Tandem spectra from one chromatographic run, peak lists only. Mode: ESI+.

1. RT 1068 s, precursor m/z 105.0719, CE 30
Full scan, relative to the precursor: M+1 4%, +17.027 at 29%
58.066; 9% | 59.074; 3% | 60.082; 100% | 61.085; 5% | 72.050; 3% | 73.046; 32%
91.057; 38%

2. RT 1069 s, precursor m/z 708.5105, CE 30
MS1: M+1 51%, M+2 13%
57.070; 3% | 184.073; 9% | 409.240; 3% | 411.257; 6% | 439.208; 11% | 465.309; 5%
467.325; 18% | 468.324; 4% | 495.272; 100% | 496.267; 18% | 521.369; 6% | 523.386; 9%
551.327; 86% | 552.334; 19% | 607.389; 28% | 608.398; 7% | 663.456; 3% | 672.576; 3%

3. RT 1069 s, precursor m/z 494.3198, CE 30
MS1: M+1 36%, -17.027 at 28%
57.071; 17% | 71.086; 3% | 74.097; 15% | 95.086; 2% | 171.015; 3% | 237.079; 3%
253.041; 17% | 309.107; 65% | 310.109; 5% | 327.081; 15% | 359.026; 4% | 365.168; 100%
366.170; 10% | 383.139; 39% | 397.193; 3% | 421.227; 6% | 423.293; 6% | 439.208; 39%

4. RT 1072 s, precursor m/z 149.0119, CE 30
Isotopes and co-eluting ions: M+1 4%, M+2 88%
84.960; 100% | 121.029; 70%

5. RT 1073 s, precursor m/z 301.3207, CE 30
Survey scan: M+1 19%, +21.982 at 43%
55.055; 36% | 57.071; 85% | 69.071; 85% | 71.086; 36% | 72.949; 34% | 81.071; 48%
83.086; 100% | 85.102; 35% | 93.071; 37% | 95.086; 78% | 97.102; 62% | 99.044; 49%
109.101; 64% | 121.102; 66% | 123.118; 38% | 131.087; 35% | 135.117; 35% | 240.233; 41%

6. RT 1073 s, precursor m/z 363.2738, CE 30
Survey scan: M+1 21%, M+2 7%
69.986; 3% | 109.032; 4% | 179.056; 5% | 181.070; 31% | 197.067; 25% | 213.062; 5%
219.122; 9% | 235.118; 22% | 237.134; 100% | 238.135; 10% | 251.113; 5% | 253.129; 43%
254.130; 4% | 269.125; 6% | 275.187; 7% | 293.198; 44% | 294.200; 5% | 349.261; 6%

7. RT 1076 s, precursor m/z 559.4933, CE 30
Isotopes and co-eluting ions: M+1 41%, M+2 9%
138.987; 5% | 141.003; 4% | 156.998; 23% | 171.014; 3% | 172.993; 3% | 181.071; 11%
197.065; 8% | 237.135; 9% | 253.130; 3% | 375.274; 7% | 377.289; 100% | 378.292; 15%
391.305; 9% | 393.287; 4% | 431.334; 5% | 433.356; 82% | 434.359; 13% | 489.417; 11%

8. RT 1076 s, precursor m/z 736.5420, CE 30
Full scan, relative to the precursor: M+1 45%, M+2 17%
74.097; 100% | 75.100; 2% | 184.073; 2%

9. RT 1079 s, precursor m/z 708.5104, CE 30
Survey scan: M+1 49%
184.074; 14% | 409.239; 9% | 411.258; 21% | 439.208; 12% | 464.314; 8% | 465.311; 12%
467.317; 52% | 468.324; 9% | 495.262; 100% | 496.268; 18% | 521.371; 17% | 523.388; 22%
551.328; 92% | 552.335; 16% | 607.392; 30% | 608.404; 7% | 672.566; 11% | 673.573; 8%

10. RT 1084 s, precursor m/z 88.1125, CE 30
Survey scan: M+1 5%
53.039; 1% | 55.055; 31% | 56.059; 4% | 59.050; 1% | 60.082; 3% | 69.071; 1%
70.066; 14% | 72.999; 2% | 88.113; 100%

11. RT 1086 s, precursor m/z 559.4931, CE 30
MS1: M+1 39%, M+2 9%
138.987; 5% | 141.003; 5% | 156.998; 22% | 171.014; 3% | 172.993; 4% | 181.071; 11%
197.065; 9% | 237.135; 9% | 253.130; 4% | 375.274; 6% | 377.289; 100% | 378.292; 14%
391.305; 9% | 393.286; 4% | 431.342; 4% | 433.356; 83% | 434.358; 14% | 489.417; 13%

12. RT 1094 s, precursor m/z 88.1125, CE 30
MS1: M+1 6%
53.039; 1% | 55.055; 29% | 56.059; 4% | 59.050; 1% | 60.082; 2% | 69.071; 1%
70.066; 15% | 72.999; 2% | 88.113; 100%

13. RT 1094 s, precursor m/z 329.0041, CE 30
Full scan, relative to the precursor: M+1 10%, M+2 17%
57.071; 4% | 69.071; 3% | 71.086; 3% | 74.098; 1% | 75.027; 3% | 81.071; 3%
83.086; 2% | 85.102; 2% | 95.086; 2% | 97.102; 3% | 98.984; 100% | 100.076; 2%
109.101; 2% | 111.118; 2% | 121.102; 1% | 123.118; 2% | 174.993; 9% | 176.990; 4%

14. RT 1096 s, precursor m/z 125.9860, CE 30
50.673; 9% | 57.377; 9% | 72.422; 10% | 75.476; 8% | 84.960; 100% | 97.957; 10%

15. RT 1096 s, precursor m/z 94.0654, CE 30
53.039; 3% | 65.956; 1% | 67.055; 3% | 94.066; 100%

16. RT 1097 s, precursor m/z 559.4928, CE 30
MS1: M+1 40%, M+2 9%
138.988; 5% | 141.004; 5% | 156.999; 24% | 171.014; 3% | 172.992; 4% | 181.070; 11%
197.067; 9% | 237.134; 9% | 253.129; 3% | 375.273; 7% | 377.289; 100% | 378.291; 15%
391.305; 9% | 393.287; 4% | 431.342; 4% | 433.356; 81% | 434.359; 14% | 489.417; 13%

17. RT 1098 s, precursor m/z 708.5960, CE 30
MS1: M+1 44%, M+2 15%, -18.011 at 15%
57.071; 8% | 184.074; 10% | 269.086; 14% | 409.240; 20% | 411.258; 42% | 464.313; 11%
465.310; 27% | 467.317; 100% | 468.324; 20% | 481.339; 13% | 495.263; 36% | 521.371; 33%
522.368; 10% | 523.388; 44% | 524.390; 12% | 551.328; 26% | 672.562; 16% | 673.573; 15%

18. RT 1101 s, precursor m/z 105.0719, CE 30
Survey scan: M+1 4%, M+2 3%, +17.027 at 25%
58.066; 8% | 59.074; 3% | 60.082; 100% | 61.085; 4% | 70.021; 9% | 73.046; 46%
85.884; 2% | 89.904; 2% | 90.060; 3% | 91.057; 67%

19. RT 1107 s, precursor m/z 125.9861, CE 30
50.678; 3% | 58.452; 4% | 70.431; 11% | 84.960; 100% | 102.971; 7%

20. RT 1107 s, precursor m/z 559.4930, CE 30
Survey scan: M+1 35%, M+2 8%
122.993; 3% | 138.988; 6% | 141.004; 4% | 156.999; 21% | 172.994; 4% | 181.070; 11%
197.068; 7% | 237.134; 7% | 253.129; 4% | 375.274; 7% | 377.289; 100% | 378.292; 15%
391.306; 8% | 393.289; 4% | 431.339; 4% | 433.356; 82% | 434.360; 13% | 489.418; 12%

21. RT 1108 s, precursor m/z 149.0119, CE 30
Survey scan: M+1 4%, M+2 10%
72.951; 14% | 84.960; 100% | 91.885; 17%

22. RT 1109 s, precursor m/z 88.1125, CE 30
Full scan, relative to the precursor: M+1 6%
53.039; 1% | 55.055; 34% | 56.059; 4% | 57.071; 1% | 57.998; 1% | 59.050; 2%
60.082; 3% | 69.071; 1% | 70.066; 22% | 72.999; 3% | 88.113; 100%

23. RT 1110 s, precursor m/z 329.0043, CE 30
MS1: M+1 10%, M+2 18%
57.071; 2% | 69.046; 1% | 83.087; 1% | 85.102; 2% | 87.045; 4% | 95.086; 1%
98.984; 100% | 109.101; 2% | 115.039; 3% | 121.101; 1% | 174.993; 8% | 176.990; 4%
299.060; 1%

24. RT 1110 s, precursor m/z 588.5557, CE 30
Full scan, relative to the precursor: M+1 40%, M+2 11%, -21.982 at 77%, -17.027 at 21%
57.071; 18% | 183.051; 11% | 195.050; 15% | 199.045; 35% | 239.114; 13% | 255.109; 34%
347.282; 100% | 348.285; 14% | 361.294; 13% | 363.276; 66% | 364.276; 11% | 377.289; 10%
403.345; 56% | 417.319; 9% | 419.340; 99% | 420.341; 15% | 433.356; 10% | 475.400; 25%

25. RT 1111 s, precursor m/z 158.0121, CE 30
72.045; 9% | 73.041; 3% | 84.960; 100% | 92.951; 1% | 97.102; 1% | 102.092; 3%
102.971; 8% | 114.055; 4% | 116.986; 2% | 125.986; 4% | 143.997; 2%

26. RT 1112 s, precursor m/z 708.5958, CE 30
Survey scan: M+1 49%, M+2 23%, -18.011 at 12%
57.071; 11% | 184.074; 12% | 269.087; 9% | 409.240; 17% | 411.259; 35% | 412.264; 8%
464.313; 11% | 465.304; 26% | 467.317; 100% | 468.324; 23% | 481.335; 10% | 495.261; 15%
521.371; 27% | 523.387; 45% | 524.387; 10% | 551.327; 14% | 672.559; 16% | 673.569; 10%

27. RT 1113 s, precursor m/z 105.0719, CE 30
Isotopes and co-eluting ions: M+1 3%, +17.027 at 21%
58.066; 6% | 59.031; 2% | 60.082; 70% | 61.085; 5% | 72.050; 4% | 73.046; 49%
90.060; 6% | 91.057; 100%

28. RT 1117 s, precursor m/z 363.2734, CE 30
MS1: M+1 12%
57.071; 14% | 90.978; 6% | 109.032; 10% | 111.046; 6% | 136.062; 6% | 149.023; 15%
152.057; 66% | 181.070; 32% | 197.067; 29% | 219.122; 7% | 235.118; 23% | 237.134; 100%
238.139; 10% | 251.045; 29% | 253.129; 48% | 254.129; 7% | 275.188; 11% | 293.198; 49%

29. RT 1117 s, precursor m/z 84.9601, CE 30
53.003; 2% | 55.055; 4% | 56.050; 42% | 56.966; 20% | 57.936; 2% | 61.084; 2%
68.025; 2% | 70.981; 3% | 71.952; 34% | 84.960; 100%

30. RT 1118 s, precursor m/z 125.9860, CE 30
84.960; 100% | 102.971; 9% | 116.986; 3%

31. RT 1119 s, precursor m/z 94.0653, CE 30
53.039; 2% | 61.029; 2% | 67.055; 3% | 77.006; 2% | 94.066; 100%

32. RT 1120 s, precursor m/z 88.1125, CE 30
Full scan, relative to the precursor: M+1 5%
53.039; 3% | 55.055; 85% | 56.059; 13% | 58.066; 3% | 59.050; 3% | 60.082; 9%
68.050; 3% | 69.071; 4% | 69.935; 12% | 70.066; 100% | 71.070; 2% | 72.999; 15%

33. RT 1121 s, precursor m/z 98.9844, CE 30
55.055; 1% | 56.050; 1% | 58.066; 1% | 70.066; 1% | 72.945; 1% | 83.086; 1%
98.984; 100%

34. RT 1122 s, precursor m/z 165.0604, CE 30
56.943; 10% | 72.938; 21% | 74.954; 15% | 86.953; 7% | 88.969; 70% | 89.941; 3%
90.948; 13% | 99.936; 5% | 101.009; 5% | 102.948; 4% | 104.964; 100% | 117.946; 6%
118.942; 19% | 120.081; 3% | 122.974; 13% | 132.958; 51% | 136.953; 5% | 150.969; 26%

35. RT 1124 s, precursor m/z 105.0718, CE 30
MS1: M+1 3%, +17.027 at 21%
58.066; 5% | 59.031; 2% | 60.082; 30% | 72.050; 4% | 73.046; 50% | 90.060; 8%
91.057; 100%

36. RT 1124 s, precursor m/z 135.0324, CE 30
58.944; 9% | 84.960; 100% | 91.055; 6% | 91.941; 7% | 95.050; 7% | 102.971; 4%
104.949; 9% | 106.964; 15% | 121.966; 5%

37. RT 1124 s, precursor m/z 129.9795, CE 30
68.943; 3% | 74.097; 4% | 84.045; 100% | 86.007; 15% | 102.022; 3% | 102.969; 4%
116.972; 6% | 117.980; 3%

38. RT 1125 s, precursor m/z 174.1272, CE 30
72.938; 50% | 88.022; 77% | 90.948; 17% | 96.963; 7% | 97.970; 11% | 98.960; 49%
113.964; 100% | 114.964; 16% | 127.980; 11% | 130.032; 72% | 130.967; 7% | 131.975; 22%
141.958; 46% | 142.950; 13% | 159.013; 7% | 159.970; 26% | 160.961; 11% | 174.129; 88%

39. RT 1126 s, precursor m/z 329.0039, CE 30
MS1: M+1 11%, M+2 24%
77.017; 1% | 98.984; 100% | 174.993; 9% | 176.990; 5%

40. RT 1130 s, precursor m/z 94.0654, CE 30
61.029; 3% | 62.930; 4% | 67.055; 2% | 94.066; 100%

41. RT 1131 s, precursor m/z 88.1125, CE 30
55.055; 24% | 56.051; 6% | 59.050; 2% | 60.082; 5% | 68.050; 3% | 69.071; 5%
70.066; 100% | 72.045; 3% | 72.999; 16%

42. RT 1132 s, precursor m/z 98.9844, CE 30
55.055; 1% | 70.066; 1% | 71.050; 1% | 83.086; 1% | 98.984; 100%

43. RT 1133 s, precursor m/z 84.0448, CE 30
55.055; 5% | 56.050; 21% | 56.965; 2% | 71.952; 2% | 84.045; 100%

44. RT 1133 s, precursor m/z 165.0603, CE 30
56.943; 9% | 72.938; 22% | 74.954; 15% | 86.953; 8% | 88.969; 67% | 90.948; 14%
99.935; 5% | 101.009; 4% | 102.948; 5% | 104.964; 100% | 105.935; 4% | 117.946; 6%
118.943; 18% | 120.081; 3% | 122.974; 12% | 132.958; 50% | 136.953; 5% | 150.969; 26%

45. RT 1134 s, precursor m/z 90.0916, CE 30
58.034; 13% | 59.031; 22% | 70.066; 6% | 71.069; 8% | 72.082; 100% | 73.046; 14%
76.045; 3% | 77.042; 7% | 79.883; 2% | 90.092; 56%

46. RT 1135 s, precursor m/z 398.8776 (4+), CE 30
140.143; 100% | 447.746; 6% | 545.492; 9% | 545.988; 11% | 601.554; 12% | 602.058; 13%
657.626; 6% | 658.122; 6% | 671.617; 6% | 950.837; 7% | 951.839; 7% | 1035.968; 6%
1062.943; 20% | 1063.974; 8% | 1089.984; 6% | 1175.074; 10% | 1176.068; 6% | 1202.083; 7%

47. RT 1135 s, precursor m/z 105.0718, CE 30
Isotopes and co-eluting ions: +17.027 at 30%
58.066; 6% | 60.082; 22% | 70.976; 13% | 72.050; 6% | 73.047; 60% | 91.057; 100%

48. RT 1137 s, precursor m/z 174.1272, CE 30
56.943; 6% | 72.938; 48% | 88.022; 78% | 90.948; 17% | 97.970; 12% | 98.960; 29%
113.964; 100% | 114.964; 25% | 127.980; 9% | 130.032; 74% | 130.967; 7% | 131.975; 17%
141.958; 45% | 142.950; 7% | 159.013; 12% | 159.970; 22% | 160.961; 7% | 174.129; 76%

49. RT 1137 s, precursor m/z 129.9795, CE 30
54.948; 4% | 58.066; 3% | 71.061; 2% | 84.045; 100% | 86.007; 17% | 88.953; 3%
98.097; 3% | 102.969; 5% | 115.015; 4% | 116.086; 2% | 116.973; 6%

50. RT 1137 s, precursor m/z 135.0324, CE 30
58.944; 7% | 84.960; 100% | 91.055; 5% | 91.941; 6% | 95.050; 9% | 102.971; 9%
104.949; 6% | 107.050; 17%

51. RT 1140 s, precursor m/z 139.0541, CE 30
62.930; 69% | 69.966; 55% | 78.881; 59% | 111.969; 55% | 112.966; 100% | 122.061; 69%
125.039; 80%

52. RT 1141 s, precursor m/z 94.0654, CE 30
53.040; 3% | 62.930; 3% | 67.055; 4% | 76.049; 2% | 94.066; 100%

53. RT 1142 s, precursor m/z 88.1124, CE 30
55.055; 4% | 56.050; 5% | 60.082; 3% | 68.050; 2% | 70.066; 100% | 71.069; 3%
72.045; 2% | 72.999; 14%

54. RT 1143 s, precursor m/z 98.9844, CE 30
55.055; 1% | 70.066; 1% | 80.974; 1% | 83.086; 1% | 98.984; 100%

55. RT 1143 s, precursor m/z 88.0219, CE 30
55.055; 6% | 56.050; 6% | 60.082; 4% | 68.050; 3% | 69.071; 6% | 70.066; 100%
72.999; 18%

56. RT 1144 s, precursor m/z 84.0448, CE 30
55.055; 3% | 56.051; 19% | 56.966; 1% | 71.952; 1% | 84.045; 100%

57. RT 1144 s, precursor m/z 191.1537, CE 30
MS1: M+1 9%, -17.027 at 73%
57.071; 5% | 59.050; 5% | 67.935; 1% | 83.930; 2% | 93.038; 4% | 102.949; 1%
113.964; 4% | 119.951; 2% | 127.957; 16% | 128.951; 4% | 135.083; 3% | 144.958; 2%
145.967; 30% | 148.113; 22% | 159.981; 5% | 163.978; 14% | 177.957; 3% | 191.153; 100%

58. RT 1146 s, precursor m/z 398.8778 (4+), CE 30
140.143; 100% | 141.147; 10% | 545.492; 12% | 545.988; 4% | 601.551; 14% | 602.058; 15%
657.610; 8% | 658.106; 5% | 924.827; 5% | 950.837; 10% | 951.839; 5% | 1062.949; 13%
1063.974; 11% | 1064.962; 4% | 1089.984; 4% | 1175.074; 9% | 1176.107; 10% | 1202.083; 5%

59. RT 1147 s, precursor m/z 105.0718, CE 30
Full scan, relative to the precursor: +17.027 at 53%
53.039; 8% | 58.066; 15% | 59.031; 8% | 60.082; 53% | 62.941; 7% | 70.947; 20%
72.938; 21% | 73.046; 50% | 90.948; 7% | 91.057; 100%

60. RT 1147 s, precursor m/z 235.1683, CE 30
57.071; 6% | 58.066; 3% | 71.927; 4% | 86.097; 7% | 179.106; 11% | 190.122; 4%
221.999; 3% | 235.169; 100%

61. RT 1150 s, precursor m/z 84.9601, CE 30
56.050; 100% | 56.966; 8% | 68.025; 5% | 71.953; 14% | 84.960; 38%

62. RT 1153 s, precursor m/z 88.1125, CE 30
56.050; 4% | 68.050; 3% | 70.066; 100% | 72.999; 15%

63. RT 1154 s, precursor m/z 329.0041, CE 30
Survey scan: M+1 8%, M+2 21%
98.984; 100% | 103.009; 1% | 174.993; 8% | 176.990; 4% | 216.078; 1% | 245.302; 2%
283.182; 2%

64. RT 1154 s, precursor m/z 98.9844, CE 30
55.055; 1% | 70.066; 1% | 71.050; 1% | 83.086; 1% | 98.984; 100%

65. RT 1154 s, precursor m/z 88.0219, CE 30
55.055; 2% | 56.050; 5% | 60.082; 2% | 68.050; 2% | 69.071; 2% | 70.066; 100%
71.888; 2% | 72.999; 12%

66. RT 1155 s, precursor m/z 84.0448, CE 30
55.055; 2% | 56.051; 20% | 56.966; 1% | 69.916; 1% | 71.953; 1% | 84.045; 100%

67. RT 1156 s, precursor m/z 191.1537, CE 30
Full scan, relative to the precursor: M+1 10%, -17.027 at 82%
57.071; 6% | 59.050; 7% | 83.931; 3% | 93.037; 7% | 102.949; 3% | 113.964; 3%
119.951; 4% | 127.957; 20% | 128.951; 8% | 135.083; 4% | 144.958; 3% | 145.967; 47%
146.962; 3% | 148.112; 24% | 159.983; 5% | 163.977; 17% | 177.956; 7% | 191.156; 100%

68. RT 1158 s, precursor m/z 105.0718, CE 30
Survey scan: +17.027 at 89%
55.935; 52% | 60.082; 96% | 71.926; 32% | 72.938; 86% | 73.047; 80% | 90.948; 78%
91.057; 100% | 95.124; 24%

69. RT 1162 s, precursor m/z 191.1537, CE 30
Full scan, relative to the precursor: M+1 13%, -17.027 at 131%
57.071; 11% | 59.050; 10% | 67.935; 7% | 83.931; 8% | 93.038; 10% | 116.963; 6%
119.951; 8% | 127.957; 41% | 128.951; 7% | 132.958; 10% | 135.083; 6% | 144.959; 8%
145.967; 94% | 148.113; 27% | 159.981; 10% | 163.977; 41% | 177.956; 17% | 191.153; 100%

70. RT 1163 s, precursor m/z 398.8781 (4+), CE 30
111.889; 5% | 129.055; 7% | 140.143; 100% | 141.147; 8% | 141.397; 6% | 151.544; 7%
602.058; 9% | 811.709; 7% | 859.545; 6% | 950.837; 8% | 951.839; 9% | 1062.954; 11%
1063.974; 8% | 1175.074; 12% | 1176.107; 12%

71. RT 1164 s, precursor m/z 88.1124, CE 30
56.051; 4% | 68.050; 2% | 70.066; 100% | 72.045; 3% | 72.999; 12%

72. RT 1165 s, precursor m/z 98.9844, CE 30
55.055; 1% | 70.066; 1% | 71.050; 1% | 80.974; 1% | 83.086; 1% | 98.984; 100%

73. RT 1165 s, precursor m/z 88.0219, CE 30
56.051; 4% | 68.050; 2% | 69.071; 2% | 70.066; 100% | 72.999; 11%

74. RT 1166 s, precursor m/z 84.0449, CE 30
55.055; 2% | 56.051; 19% | 71.962; 1% | 84.045; 100%

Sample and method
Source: Homo sapiens
Mass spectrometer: Agilent 6545 QTOF
Extract: 80% methanol
Genotype: KDM2B knockdown (shKDM2B)
Material: breast cancer cells
Strain: MDA-MB-231
This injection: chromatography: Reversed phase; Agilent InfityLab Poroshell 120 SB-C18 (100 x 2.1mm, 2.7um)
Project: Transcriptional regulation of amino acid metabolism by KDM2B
